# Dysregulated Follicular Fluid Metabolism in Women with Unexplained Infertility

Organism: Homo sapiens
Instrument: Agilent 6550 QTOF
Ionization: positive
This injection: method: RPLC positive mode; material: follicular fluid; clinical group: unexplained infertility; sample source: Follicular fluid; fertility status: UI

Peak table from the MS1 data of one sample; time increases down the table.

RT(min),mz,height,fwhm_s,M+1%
0.92,542.5898,4.3e2,24,-
0.92,181.0643,4.2e2,9,-
0.92,215.1258,3.8e2,4,-
0.93,133.9744,4.4e2,14,-
0.93,165.0528,4.4e2,20,-
0.93,362.6981,3.3e2,13,-
0.95,195.0990,6.0e2,13,-
0.95,146.0653,5.6e2,8,-
0.97,108.0666,1.2e3,7,-
0.97,209.1150,5.2e2,12,-
0.98,161.0581,7.2e2,14,-
0.98,145.0684,4.9e2,9,-
1.04,201.0422,6.6e3,15,-
1.15,245.0730,4.1e3,16,-
1.15,365.1033,3.5e3,16,-
1.22,164.0288,1.5e4,10,-
1.22,410.0735,4.1e3,26,-
1.22,163.0331,4.0e3,14,-
1.22,226.0437,3.6e3,12,-
1.27,537.1378,1.6e4,9,-
1.27,151.0469,9.6e3,17,-
1.27,198.0842,9.1e3,9,-
1.27,702.1697,8.1e3,9,-
1.27,493.0701,7.3e3,12,-
1.27,509.0768,7.2e3,9,-
1.27,194.0212,6.1e3,12,-
1.27,191.0070,6.0e3,17,-
1.27,442.0967,4.8e3,20,-
1.27,173.0404,3.6e3,12,-
1.27,495.0674,3.5e3,14,-
1.27,677.0364,3.5e3,9,-
1.27,231.0823,3.1e3,14,-
1.27,331.1087,1.9e3,12,-
1.27,414.9582,1.6e3,12,-
1.32,189.1329,1.3e4,16,-
1.32,398.9848,1.2e4,16,-
1.32,161.1273,1.0e4,9,-
1.32,157.1323,1.0e4,12,-
1.32,146.0807,1.0e4,13,-
1.32,302.1189,8.9e3,12,-
1.32,400.9814,8.4e3,16,-
1.32,551.1454,7.6e3,12,-
1.32,719.0189,7.0e3,12,-
1.32,168.0625,6.8e3,12,-
1.32,717.0227,6.2e3,12,-
1.32,172.0933,5.9e3,13,-
1.32,147.1118,4.8e3,23,-
1.32,319.1478,3.2e3,17,-
1.32,509.1384,2.8e3,12,-
1.32,609.1057,2.3e3,13,-
1.37,249.0594,1.5e4,20,14
1.37,381.1090,1.4e4,17,21
1.37,388.0915,1.4e4,20,19
1.37,282.1184,1.3e4,14,-
1.37,316.1348,1.1e4,17,17
1.37,150.0757,9.9e3,14,-
1.37,150.0579,8.2e3,17,-
1.37,133.0312,7.6e3,13,-
1.37,147.0755,6.8e3,27,-
1.37,403.0167,6.5e3,17,-
1.37,349.0838,6.0e3,17,-
1.37,458.9397,5.8e3,16,-
1.37,424.9981,5.8e3,14,-
1.37,456.9426,5.8e3,16,-
1.37,150.1114,5.3e3,14,-
1.37,221.0937,4.5e3,13,-
1.37,131.1171,4.3e3,33,-
1.37,381.0348,3.9e3,14,-
1.37,382.1460,3.1e3,14,-
1.37,171.0619,3.1e3,34,-
1.37,280.1371,2.8e3,14,-
1.37,335.0937,2.5e3,14,-
1.37,215.0147,2.3e3,21,-
1.37,335.0092,2.1e3,21,-
1.42,164.9193,1.5e4,17,-
1.42,294.1531,1.1e4,17,16
1.42,154.0828,9.7e3,14,-
1.42,366.1092,6.9e3,17,20
1.42,310.1272,3.2e3,14,-
1.42,350.2261,3.2e3,14,-
1.42,260.1108,3.0e3,14,-
1.42,328.1361,2.5e3,11,-
1.42,470.1277,2.5e3,14,-
1.42,307.0437,2.4e3,14,-
1.42,338.1166,2.2e3,14,-
1.42,333.1633,2.2e3,14,-
1.42,364.1826,2.1e3,14,-
1.42,128.0243,1.8e3,31,-
1.42,216.0549,1.5e3,14,-
1.42,236.9972,1.3e3,14,-
1.42,241.0294,1.2e3,27,-
1.49,131.0488,1.2e4,17,12
1.49,102.0465,1.1e4,14,-
1.49,360.1640,1.0e4,14,23
1.49,127.0236,6.9e3,62,-
1.49,154.0257,4.5e3,14,-
1.49,230.1365,2.3e3,14,-
1.49,349.0277,1.9e3,14,-
1.49,309.0802,1.6e3,14,-
1.49,231.1430,1.6e3,14,-
1.49,142.9385,1.4e3,23,-
1.49,148.0758,1.4e3,27,-
1.49,301.1382,1.3e3,14,-
1.49,195.0618,1.3e3,27,-
1.49,228.0614,1.1e3,14,-
1.55,117.0568,1.4e4,23,-
1.55,412.1841,1.4e4,14,-
1.55,265.1163,1.3e4,14,18
1.55,170.0591,1.3e4,23,-
1.55,149.0585,1.1e4,17,-
1.55,287.0986,1.0e4,17,18
1.55,107.0482,9.8e3,14,11
1.55,123.0546,9.7e3,24,-
1.55,100.0751,8.2e3,26,-
1.55,119.0711,7.6e3,17,-
1.55,153.0637,7.5e3,17,-
1.55,187.0855,6.1e3,20,-
1.55,211.0934,5.8e3,20,-
1.55,142.0641,5.1e3,23,-
1.55,136.0742,4.8e3,24,-
1.55,134.1163,4.8e3,16,-
1.55,105.0695,4.6e3,17,-
1.55,185.0656,4.5e3,43,-
1.55,158.0855,3.8e3,24,-
1.55,135.0798,3.7e3,14,-
1.55,171.1105,3.6e3,24,-
1.55,212.0657,3.3e3,28,-
1.55,148.0419,3.0e3,20,-
1.55,160.0747,2.5e3,23,-
1.55,109.0750,2.3e3,14,-
1.55,145.0317,2.2e3,17,-
1.55,242.0452,1.5e3,21,-
1.55,115.0061,1.4e3,59,-
1.55,128.0700,1.4e3,31,-
1.55,232.1163,1.3e3,21,-
1.55,200.0914,1.3e3,24,-
1.55,307.1137,1.2e3,21,-
1.55,134.0595,1.1e3,27,-
1.55,300.1525,1.0e3,21,-
1.55,343.0933,9.0e2,27,-
1.55,216.1216,8.7e2,40,-
1.61,180.0643,1.5e4,16,-
1.61,209.0907,6.5e3,16,-
1.61,162.0567,4.2e3,16,-
1.61,169.0358,3.8e3,33,-
1.61,123.0436,2.1e3,21,-
1.61,296.1337,2.1e3,12,-
1.61,148.0957,2.0e3,17,-
1.61,129.0212,1.3e3,56,-
1.61,215.0521,1.3e3,17,-
1.61,112.1113,1.3e3,24,-
1.61,142.1216,1.2e3,24,-
1.61,127.0741,9.3e2,24,-
1.67,190.0842,7.8e3,25,-
1.67,184.0933,5.2e3,17,-
1.67,157.0460,4.3e3,21,-
1.67,289.0879,3.6e3,17,-
1.67,158.1164,3.0e3,21,-
1.67,190.0487,1.2e3,29,-
1.67,178.0846,1.0e3,29,-
1.67,126.0542,5.7e2,17,-
1.67,192.0305,5.1e2,93,-
1.75,103.0384,7.3e3,17,-
1.75,124.0499,2.6e3,24,-
1.75,174.0525,1.8e3,21,-
1.75,197.0782,1.4e3,37,-
1.75,143.9995,1.1e3,98,-
1.75,112.9986,8.5e2,57,-
1.75,246.1322,6.3e2,17,-
1.75,236.2032,6.2e2,21,-
1.75,173.0117,6.0e2,91,-
1.83,266.1586,5.9e3,14,-
1.83,262.1267,5.2e3,14,-
1.83,152.0690,4.8e3,32,-
1.83,156.1376,3.8e3,18,-
1.83,194.1164,3.4e3,35,-
1.83,146.1167,2.5e3,23,-
1.83,100.1118,2.2e3,26,-
1.83,234.1318,2.1e3,23,-
1.83,125.0692,1.8e3,29,-
1.83,119.0278,1.8e3,150,-
1.83,116.9944,1.6e3,132,-
1.83,199.1060,1.5e3,33,-
1.83,218.1521,1.3e3,17,-
1.83,122.0595,1.3e3,35,-
1.90,279.1898,1.3e4,17,-
1.90,169.0958,1.2e4,23,-
1.90,137.0700,5.5e3,13,-
1.90,193.1537,3.4e3,20,-
1.90,113.1061,3.3e3,17,-
1.90,157.0966,1.9e3,21,-
1.90,150.9419,6.5e2,142,-
1.90,140.9855,6.5e2,52,-
1.96,156.0413,6.4e3,15,-
1.96,176.0897,1.1e3,23,-
1.96,257.0410,6.1e2,77,-
2.04,158.9727,1.3e3,217,-
2.04,259.1709,8.6e2,37,-
2.04,227.1366,6.9e2,35,-
2.09,184.0721,5.9e3,12,-
